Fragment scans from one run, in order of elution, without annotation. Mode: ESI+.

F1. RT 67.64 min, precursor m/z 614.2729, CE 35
**STRONG [> 20 %]** 364.8860; 507.0119; 540.3233; 547.6558; 555.6285; 567.5204; 568.2674; 579.6902; 586.5993; 595.6542; 596.2800; 597.1337; 605.2686
**WEAK [≤ 20 %]** 553.4307

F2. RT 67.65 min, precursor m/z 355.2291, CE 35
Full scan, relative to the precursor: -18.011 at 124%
**STRONG [> 20 %]** 313.8016; 337.3149
**WEAK [≤ 20 %]** 240.9808; 261.2876; 309.0170; 319.2433

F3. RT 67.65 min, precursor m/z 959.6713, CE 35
**STRONG [> 20 %]** 720.0816; 761.8451; 809.9191; 856.2585; 869.9499; 875.3210; 878.4435; 887.3032; 903.0358; 914.1514; 936.4937; 939.4201; 941.5107; 942.3412

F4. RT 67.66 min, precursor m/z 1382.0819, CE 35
**STRONG [> 20 %]** 1317.5356; 1323.4243; 1338.1609; 1364.6350

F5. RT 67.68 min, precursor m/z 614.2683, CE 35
**STRONG [> 20 %]** 241.1216; 426.7925; 427.5190; 511.3056; 514.2876; 517.9714; 551.5689; 572.3835; 573.3231; 590.9880; 595.4297; 596.1083
**WEAK [≤ 20 %]** 469.8764; 536.9012

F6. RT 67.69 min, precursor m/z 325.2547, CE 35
**STRONG [> 20 %]** 268.2353; 269.1371
**WEAK [≤ 20 %]** 225.2075; 247.1411; 307.2552

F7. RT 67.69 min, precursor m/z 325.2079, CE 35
**STRONG [> 20 %]** 268.1385; 269.2828
**WEAK [≤ 20 %]** 212.1522; 247.3032; 307.1959

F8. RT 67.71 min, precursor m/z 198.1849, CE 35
**STRONG [> 20 %]** 68.9280; 80.9870; 82.9963; 92.9256; 95.0167; 97.0188; 100.1077; 107.0388; 110.9709; 114.0277; 120.9813; 128.0359; 156.1370; 180.0509

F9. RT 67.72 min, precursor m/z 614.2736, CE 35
**STRONG [> 20 %]** 429.1300; 450.4627; 523.5346; 533.3737; 535.7776; 547.2717; 550.3900; 556.9911; 568.9753; 570.5469; 577.6198; 595.5629; 596.3951; 597.5008

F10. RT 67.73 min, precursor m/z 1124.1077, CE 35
**STRONG [> 20 %]** 758.8629; 868.7178; 922.8740; 992.1715; 1077.3745; 1087.1272; 1106.8323
**WEAK [≤ 20 %]** 938.0114

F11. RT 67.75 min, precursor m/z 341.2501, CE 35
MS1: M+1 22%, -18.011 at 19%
**STRONG [> 20 %]** 325.2739
**WEAK [≤ 20 %]** 307.2743

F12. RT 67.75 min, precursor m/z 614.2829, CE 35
**STRONG [> 20 %]** 344.7603; 363.9412; 411.3238; 483.3231; 568.8995; 587.9366; 590.0396; 595.3594; 596.6335; 602.8264
**WEAK [≤ 20 %]** 553.1259; 565.1342; 573.0128; 604.8696

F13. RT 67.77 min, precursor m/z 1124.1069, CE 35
**STRONG [> 20 %]** 768.0250; 878.4756; 879.3575; 888.2122; 991.3145; 992.0999; 995.3516; 1080.7773; 1105.0002; 1105.6797

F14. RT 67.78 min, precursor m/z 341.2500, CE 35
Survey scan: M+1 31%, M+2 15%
**STRONG [> 20 %]** 325.3024
**WEAK [≤ 20 %]** 307.1826; 314.3277

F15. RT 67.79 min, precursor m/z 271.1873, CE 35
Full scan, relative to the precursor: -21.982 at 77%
**STRONG [> 20 %]** 253.2224
**WEAK [≤ 20 %]** 97.0572; 109.0731; 110.8939; 129.0851; 143.0785; 147.1373; 156.9461; 170.9221; 193.1558; 211.2146; 227.1586; 229.9038; 254.2134

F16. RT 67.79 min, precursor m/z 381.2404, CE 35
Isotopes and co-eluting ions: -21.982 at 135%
**STRONG [> 20 %]** 363.2237
**WEAK [≤ 20 %]** 248.9994; 293.3336; 323.0757; 335.2810; 339.9533; 345.3181; 364.0352

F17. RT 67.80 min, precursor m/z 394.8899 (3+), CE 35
**STRONG [> 20 %]** 377.2777
**WEAK [≤ 20 %]** 223.2299; 281.2738; 341.2403; 348.2378; 353.2135; 358.9599; 376.3069

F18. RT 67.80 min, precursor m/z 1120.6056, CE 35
**STRONG [> 20 %]** 990.0244; 1102.7931
**WEAK [≤ 20 %]** 777.9196; 1076.6252; 1084.9414; 1116.7228

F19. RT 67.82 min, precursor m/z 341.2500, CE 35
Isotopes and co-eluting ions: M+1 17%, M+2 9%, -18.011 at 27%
**STRONG [> 20 %]** 325.2294
**WEAK [≤ 20 %]** 307.3584; 314.3427

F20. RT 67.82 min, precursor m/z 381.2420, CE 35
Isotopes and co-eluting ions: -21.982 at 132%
**STRONG [> 20 %]** 363.3270
**WEAK [≤ 20 %]** 122.8527; 209.1272; 266.9691; 268.8664; 293.2522; 321.2063; 323.3729; 335.2559; 339.8770; 345.2200; 348.1076; 364.2473; 366.8077

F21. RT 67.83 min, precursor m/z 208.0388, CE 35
**STRONG [> 20 %]** 138.0928; 166.9563; 185.0076
**WEAK [≤ 20 %]** 90.0295; 133.0056; 133.9594; 145.0076; 146.0936; 148.0889; 152.1606; 161.8821; 190.1369

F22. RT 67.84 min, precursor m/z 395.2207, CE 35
**STRONG [> 20 %]** 377.3810
**WEAK [≤ 20 %]** 301.1555; 337.2893; 349.3775; 359.3162; 376.3543; 378.2378

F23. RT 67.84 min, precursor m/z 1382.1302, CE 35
**STRONG [> 20 %]** 810.8510; 1347.6907; 1363.6580

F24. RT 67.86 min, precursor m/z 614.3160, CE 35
**STRONG [> 20 %]** 521.3083; 567.8563; 568.6014; 595.0563; 596.2102; 601.2758; 604.9338
**WEAK [≤ 20 %]** 287.0495; 493.2077; 500.8696; 536.0228; 553.3702; 556.4642; 583.7332

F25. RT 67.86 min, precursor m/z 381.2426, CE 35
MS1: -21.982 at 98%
**STRONG [> 20 %]** 363.3033
**WEAK [≤ 20 %]** 267.2001; 281.1067; 293.1496; 307.1591; 309.2914; 323.2826; 337.1549; 339.7811; 345.0313; 353.2477; 358.1153; 364.3135; 371.7250

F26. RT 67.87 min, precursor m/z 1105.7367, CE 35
**STRONG [> 20 %]** 836.0739; 1019.4875; 1059.7395; 1068.1498; 1074.1479; 1087.1765; 1088.8711

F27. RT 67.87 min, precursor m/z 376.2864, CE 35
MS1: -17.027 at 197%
**STRONG [> 20 %]** 208.7725; 302.1558; 313.3227; 334.3038; 335.1106; 340.0934; 341.2556; 354.9877; 357.3129; 358.2117; 366.7971; 370.6683
**WEAK [≤ 20 %]** 321.2284; 358.8185

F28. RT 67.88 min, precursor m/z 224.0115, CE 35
**STRONG [> 20 %]** 182.9611
**WEAK [≤ 20 %]** 152.9812; 186.8838; 200.8676; 204.9729; 206.1554; 207.1124; 208.0934; 209.1382; 210.0782

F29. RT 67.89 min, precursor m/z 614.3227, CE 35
**STRONG [> 20 %]** 330.2261; 456.8790; 510.5716; 512.5910; 533.6230; 568.0286; 570.2272; 595.3043; 596.3202
**WEAK [≤ 20 %]** 217.0861; 439.5118; 572.7597; 596.9631; 606.0327

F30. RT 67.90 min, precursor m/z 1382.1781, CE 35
**STRONG [> 20 %]** 1364.2739

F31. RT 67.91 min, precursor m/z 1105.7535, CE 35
**STRONG [> 20 %]** 876.4974; 1061.2164; 1070.0261
**WEAK [≤ 20 %]** 1006.9760

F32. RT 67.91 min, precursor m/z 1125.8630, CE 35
**STRONG [> 20 %]** 794.3621; 893.2548; 1036.9136; 1040.0535; 1056.5035; 1106.8999; 1121.0964

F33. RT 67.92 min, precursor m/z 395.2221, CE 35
**STRONG [> 20 %]** 377.3296
**WEAK [≤ 20 %]** 283.0217; 339.0574; 353.6808; 358.7594; 366.8141; 376.3271; 378.2138; 386.3669

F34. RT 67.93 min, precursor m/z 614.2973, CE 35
**STRONG [> 20 %]** 295.3004; 296.1102; 359.3117; 426.3587; 465.2792; 471.3508; 506.3543; 525.2314; 568.3420; 569.8648; 592.3625; 595.1189; 595.9886; 596.8839

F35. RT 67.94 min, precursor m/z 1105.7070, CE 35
**STRONG [> 20 %]** 444.9785; 1052.7251

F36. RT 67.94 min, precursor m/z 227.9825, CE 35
**STRONG [> 20 %]** 186.8873
**WEAK [≤ 20 %]** 107.1212; 167.0467; 193.1567; 200.2074; 206.9185; 207.8060; 209.1016; 210.1662; 211.0992

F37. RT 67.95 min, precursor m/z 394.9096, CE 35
**STRONG [> 20 %]** 377.2940
**WEAK [≤ 20 %]** 337.3321; 348.3931; 349.3146; 353.7491; 376.3358

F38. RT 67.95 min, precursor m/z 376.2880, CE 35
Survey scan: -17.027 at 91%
**STRONG [> 20 %]** 334.8920; 340.3986; 341.2827; 357.9626; 359.1740
**WEAK [≤ 20 %]** 151.0043; 302.2259; 312.7217; 323.1063; 329.9326; 335.8379; 348.0386; 355.7280; 367.8651

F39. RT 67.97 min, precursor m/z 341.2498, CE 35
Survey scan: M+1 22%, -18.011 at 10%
**STRONG [> 20 %]** 323.2332
**WEAK [≤ 20 %]** 109.1006; 121.0886; 135.0631; 149.1500; 247.1862; 305.3452

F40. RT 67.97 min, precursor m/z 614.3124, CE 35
**STRONG [> 20 %]** 416.2972; 493.1262; 509.5366; 551.4706; 568.0372; 572.7578; 595.5988; 596.4085; 603.8893; 605.0224
**WEAK [≤ 20 %]** 251.1944; 455.4489; 581.8788; 591.6518

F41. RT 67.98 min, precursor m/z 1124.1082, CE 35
**STRONG [> 20 %]** 891.2278; 990.8687; 1045.4385; 1068.8978; 1085.9575; 1095.7729; 1101.3958; 1106.1870

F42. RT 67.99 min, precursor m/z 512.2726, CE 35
**STRONG [> 20 %]** 493.6998; 494.3869
**WEAK [≤ 20 %]** 303.0048; 391.1981; 395.7522; 453.2089; 454.4366; 457.3080; 469.8089; 476.2368; 483.0162; 484.2957; 495.4072; 503.9205

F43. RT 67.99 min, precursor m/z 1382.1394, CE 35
**STRONG [> 20 %]** 1301.5762; 1326.3796

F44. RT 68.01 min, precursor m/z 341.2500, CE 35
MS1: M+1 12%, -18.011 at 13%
**STRONG [> 20 %]** 323.2951
**WEAK [≤ 20 %]** 121.1217; 135.1341; 149.0659; 161.0057; 247.3116; 305.2995

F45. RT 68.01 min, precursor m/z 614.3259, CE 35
**STRONG [> 20 %]** 367.2421; 486.4479; 514.3502; 528.5507; 540.7194; 548.6255; 553.7961; 569.7414; 595.4562; 596.2916; 596.9542; 599.5623; 604.8859; 606.0211

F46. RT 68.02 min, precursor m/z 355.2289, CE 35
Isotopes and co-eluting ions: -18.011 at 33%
**STRONG [> 20 %]** 313.9020; 337.2829
**WEAK [≤ 20 %]** 261.1497; 267.3217; 313.2737; 319.3810; 331.1700; 331.8959

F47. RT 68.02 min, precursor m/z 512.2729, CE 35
**STRONG [> 20 %]** 234.1980; 323.3983; 391.4752; 431.6699; 449.2627; 453.6899; 470.7652; 471.5423; 475.8185; 483.2142; 484.1401; 493.8263; 494.8762; 503.5130

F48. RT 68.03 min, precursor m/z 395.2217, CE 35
**STRONG [> 20 %]** 377.3410
**WEAK [≤ 20 %]** 237.0156; 277.3099; 307.0898; 324.2621; 333.4076; 335.3010; 337.3482; 354.1873; 367.6505; 378.3069

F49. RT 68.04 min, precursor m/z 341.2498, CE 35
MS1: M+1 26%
**STRONG [> 20 %]** 323.2486
**WEAK [≤ 20 %]** 121.1002; 135.0660; 147.0974; 149.0803; 161.0328; 305.3356

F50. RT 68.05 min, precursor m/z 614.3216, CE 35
**STRONG [> 20 %]** 354.0903; 395.2734; 413.1050; 425.3012; 554.4243; 567.7601; 568.6122; 572.7701; 591.2070; 595.2717; 596.4301; 605.3217; 606.1180; 608.8600

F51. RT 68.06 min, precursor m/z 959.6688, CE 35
**STRONG [> 20 %]** 403.3906; 787.4495; 827.8835; 905.2252; 913.1976; 915.2215; 917.1119; 923.2554; 940.7637; 950.2545
**WEAK [≤ 20 %]** 765.8187; 902.7455; 931.3830

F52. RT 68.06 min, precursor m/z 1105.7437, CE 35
**STRONG [> 20 %]** 783.9627; 1007.3752; 1069.4019; 1077.8160
**WEAK [≤ 20 %]** 851.0852

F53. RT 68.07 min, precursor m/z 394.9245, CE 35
**STRONG [> 20 %]** 377.2671
**WEAK [≤ 20 %]** 266.7742; 348.4325; 353.3002; 376.2372; 385.6624

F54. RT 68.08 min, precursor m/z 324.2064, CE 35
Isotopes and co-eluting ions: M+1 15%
**STRONG [> 20 %]** 268.1606
**WEAK [≤ 20 %]** 212.1421

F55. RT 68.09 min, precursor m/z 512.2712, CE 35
**STRONG [> 20 %]** 389.3853; 393.4317; 452.5347; 458.1048; 459.7908; 466.1841; 467.4914; 476.0662; 485.2380; 489.0933; 491.3080; 493.4975; 494.4518; 497.1604

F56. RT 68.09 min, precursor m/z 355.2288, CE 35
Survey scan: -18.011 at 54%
**STRONG [> 20 %]** 337.1879
**WEAK [≤ 20 %]** 243.2987; 313.2368; 313.9587; 319.2799; 331.3002; 332.0388

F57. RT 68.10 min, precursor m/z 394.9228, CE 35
**STRONG [> 20 %]** 377.3171
**WEAK [≤ 20 %]** 337.0329; 341.4242; 349.2299; 353.2664; 376.3236

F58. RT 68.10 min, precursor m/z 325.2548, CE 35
**STRONG [> 20 %]** 268.1679; 269.1556; 307.2715
**WEAK [≤ 20 %]** 213.1854; 247.3000; 316.2938

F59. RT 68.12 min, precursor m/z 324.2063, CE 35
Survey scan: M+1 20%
**STRONG [> 20 %]** 268.1514
**WEAK [≤ 20 %]** 212.1443

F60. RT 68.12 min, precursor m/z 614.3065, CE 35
**STRONG [> 20 %]** 283.2469; 351.2227; 409.1273; 432.3078; 483.9386; 518.2014; 556.1060; 560.3751; 568.1631; 572.6584; 577.3010; 586.5189; 595.2554; 596.3078

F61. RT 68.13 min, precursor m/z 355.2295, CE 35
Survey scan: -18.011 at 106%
**STRONG [> 20 %]** 313.8090; 337.2672
**WEAK [≤ 20 %]** 243.2643; 261.3021; 266.9893; 319.0215; 331.2722

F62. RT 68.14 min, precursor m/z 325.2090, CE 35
**STRONG [> 20 %]** 268.1834; 269.2592
**WEAK [≤ 20 %]** 212.1892; 213.0750; 267.0479; 307.1951

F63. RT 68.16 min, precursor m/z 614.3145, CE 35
**STRONG [> 20 %]** 409.3556; 516.0858; 540.0639; 567.8013; 595.7611; 596.5493
**WEAK [≤ 20 %]** 393.1517; 441.1307; 463.0018; 523.8379; 558.7388; 560.2084; 597.1796; 605.3410

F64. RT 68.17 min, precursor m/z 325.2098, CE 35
**STRONG [> 20 %]** 268.1556; 269.2576
**WEAK [≤ 20 %]** 212.1275; 213.1491; 289.2120; 307.1797

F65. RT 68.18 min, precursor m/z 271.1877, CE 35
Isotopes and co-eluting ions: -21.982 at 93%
**STRONG [> 20 %]** 253.1683
**WEAK [≤ 20 %]** 76.9408; 108.9107; 142.9510; 147.0401; 157.0400; 165.0328; 171.1077; 183.0435; 196.9916; 225.0098; 226.8117; 235.2394; 242.8876

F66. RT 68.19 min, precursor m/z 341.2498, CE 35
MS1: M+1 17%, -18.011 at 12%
**STRONG [> 20 %]** 325.2291
**WEAK [≤ 20 %]** 307.3253

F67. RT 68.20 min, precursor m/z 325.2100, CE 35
**STRONG [> 20 %]** 268.1830; 269.1772; 307.1785
**WEAK [≤ 20 %]** 212.1149; 213.1970; 247.2240

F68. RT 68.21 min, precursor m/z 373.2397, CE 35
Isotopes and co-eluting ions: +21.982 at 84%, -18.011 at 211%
**STRONG [> 20 %]** 355.1557
**WEAK [≤ 20 %]** 165.0407; 257.3100; 279.2242; 281.3034; 311.0990; 312.9285; 319.1615; 327.2369; 332.0225; 337.1736; 356.1835; 357.1767; 364.0418

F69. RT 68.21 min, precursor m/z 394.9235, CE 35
**STRONG [> 20 %]** 377.3178
**WEAK [≤ 20 %]** 281.1536; 318.9060; 337.3815; 348.3230; 349.2489; 359.2547; 376.2718; 378.3188; 382.8055

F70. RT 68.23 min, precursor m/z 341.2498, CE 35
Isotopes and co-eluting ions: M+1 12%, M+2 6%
**STRONG [> 20 %]** 325.3056
**WEAK [≤ 20 %]** 307.2621; 324.3848

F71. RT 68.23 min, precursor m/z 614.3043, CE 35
**STRONG [> 20 %]** 383.1703; 451.1157; 568.0211; 584.6014; 595.3806; 596.4081; 597.3830; 604.8389
**WEAK [≤ 20 %]** 261.0206; 291.3012; 385.4081; 453.4350; 552.0237; 578.4026

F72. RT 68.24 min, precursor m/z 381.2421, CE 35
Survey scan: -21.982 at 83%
**STRONG [> 20 %]** 363.3062
**WEAK [≤ 20 %]** 267.1284; 307.0241; 321.1556; 335.2885; 340.0451; 364.3732; 365.1067; 371.7057

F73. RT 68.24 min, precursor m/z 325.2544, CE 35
**STRONG [> 20 %]** 268.1689; 269.2490
**WEAK [≤ 20 %]** 169.1604; 247.2928; 267.2442; 307.2819

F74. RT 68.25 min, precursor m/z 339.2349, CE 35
**STRONG [> 20 %]** 321.3024
**WEAK [≤ 20 %]** 160.9557; 170.9323; 201.1612; 209.1321; 245.1795; 279.1735; 293.3158; 297.2123; 297.8574; 303.3325; 311.2919; 320.3035; 322.1245

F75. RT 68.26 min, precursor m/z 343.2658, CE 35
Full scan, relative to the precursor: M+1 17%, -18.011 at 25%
**STRONG [> 20 %]** 325.3077
**WEAK [≤ 20 %]** 307.2064

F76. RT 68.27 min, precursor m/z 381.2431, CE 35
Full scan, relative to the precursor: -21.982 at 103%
**STRONG [> 20 %]** 363.1744
**WEAK [≤ 20 %]** 192.8937; 222.9986; 237.0753; 293.1203; 307.3654; 321.3533; 335.3332; 337.2459; 339.7448; 353.0038; 371.9879

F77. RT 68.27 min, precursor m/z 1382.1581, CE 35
**STRONG [> 20 %]** 1254.0870; 1345.5096

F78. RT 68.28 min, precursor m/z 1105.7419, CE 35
**STRONG [> 20 %]** 974.3766; 1031.9087
**WEAK [≤ 20 %]** 743.7308; 1010.8682

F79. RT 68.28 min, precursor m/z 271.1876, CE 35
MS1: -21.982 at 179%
**STRONG [> 20 %]** 253.1255
**WEAK [≤ 20 %]** 76.9612; 95.0706; 142.9364; 146.9879; 155.0473; 157.0171; 171.1154; 183.1642; 189.0242; 210.9751; 229.0289; 229.9419; 235.1491

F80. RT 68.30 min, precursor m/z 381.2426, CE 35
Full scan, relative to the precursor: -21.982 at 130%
**STRONG [> 20 %]** 363.1560
**WEAK [≤ 20 %]** 235.2041; 237.0956; 293.3093; 321.3131; 322.7845; 325.3477; 339.8788; 344.9786; 364.1666; 365.1293; 371.3114

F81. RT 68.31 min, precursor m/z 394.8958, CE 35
**STRONG [> 20 %]** 376.4211; 377.3920
**WEAK [≤ 20 %]** 121.1044; 192.2062; 291.3033; 293.2485; 335.2964; 337.1842; 348.1965; 349.4049; 353.1271; 359.1111; 372.1836; 386.2959

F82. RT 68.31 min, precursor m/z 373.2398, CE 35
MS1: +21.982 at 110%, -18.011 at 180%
**STRONG [> 20 %]** 279.3310; 331.7023; 337.3465; 354.7129; 355.3598
**WEAK [≤ 20 %]** 171.1856; 273.2305; 281.3316; 313.2522; 326.7974; 327.8304; 348.7534; 356.2631; 357.0812

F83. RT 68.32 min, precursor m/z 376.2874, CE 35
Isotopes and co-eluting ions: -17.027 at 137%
**STRONG [> 20 %]** 316.2527; 330.0128; 334.8470; 341.2871; 358.2529; 359.2376
**WEAK [≤ 20 %]** 265.1459; 292.1259; 293.1854; 302.3283; 313.3317; 327.3173; 330.9225; 333.0947

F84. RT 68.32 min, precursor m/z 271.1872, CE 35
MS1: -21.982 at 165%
**STRONG [> 20 %]** 253.1966
**WEAK [≤ 20 %]** 95.0569; 124.8819; 143.0844; 164.9826; 171.2225; 193.0932; 198.8117; 215.0236; 227.1728; 229.2521; 230.0789; 230.8621; 235.0002

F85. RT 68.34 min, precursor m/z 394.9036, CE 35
**STRONG [> 20 %]** 376.3441; 377.2865
**WEAK [≤ 20 %]** 338.3760; 352.9455; 353.7589

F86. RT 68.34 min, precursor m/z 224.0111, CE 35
**STRONG [> 20 %]** 182.9129
**WEAK [≤ 20 %]** 153.0002; 165.1197; 180.1714; 188.1712; 200.9013; 205.1536; 206.1616; 207.0439; 208.0807; 209.0824

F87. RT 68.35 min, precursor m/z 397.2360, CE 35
**STRONG [> 20 %]** 379.2439
**WEAK [≤ 20 %]** 171.0122; 180.9699; 209.1466; 235.2776; 241.2682; 270.8777; 283.2602; 322.7010; 337.1887; 339.3336; 351.3093; 355.9587; 361.2794

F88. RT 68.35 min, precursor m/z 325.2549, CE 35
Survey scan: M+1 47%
**STRONG [> 20 %]** 268.2173; 269.2396
**WEAK [≤ 20 %]** 212.1870; 213.1330; 247.2581; 267.1279; 279.3030; 307.2544

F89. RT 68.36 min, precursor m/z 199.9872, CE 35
**STRONG [> 20 %]** 158.9234
**WEAK [≤ 20 %]** 84.0212; 96.9881; 112.0465; 122.0905; 181.9479

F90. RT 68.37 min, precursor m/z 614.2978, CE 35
**STRONG [> 20 %]** 472.1111; 496.6814; 567.6230; 577.7587; 590.9271; 595.5205; 596.3557; 597.1785
**WEAK [≤ 20 %]** 489.2029; 500.3076; 505.3052; 569.9509; 574.2927; 601.7736

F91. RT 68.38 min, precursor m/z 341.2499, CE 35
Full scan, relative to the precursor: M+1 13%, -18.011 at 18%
**STRONG [> 20 %]** 323.3076; 324.3341
**WEAK [≤ 20 %]** 121.0980; 135.1273; 146.9102; 149.0208; 175.1066; 217.1407; 245.2177; 298.2662; 300.3299; 300.9788; 306.3709; 325.1035

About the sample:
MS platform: LTQ-FT (Thermo Fisher Scientific)
Sample: a blank or control run
Title: LC-MS analysis of parsley
Repository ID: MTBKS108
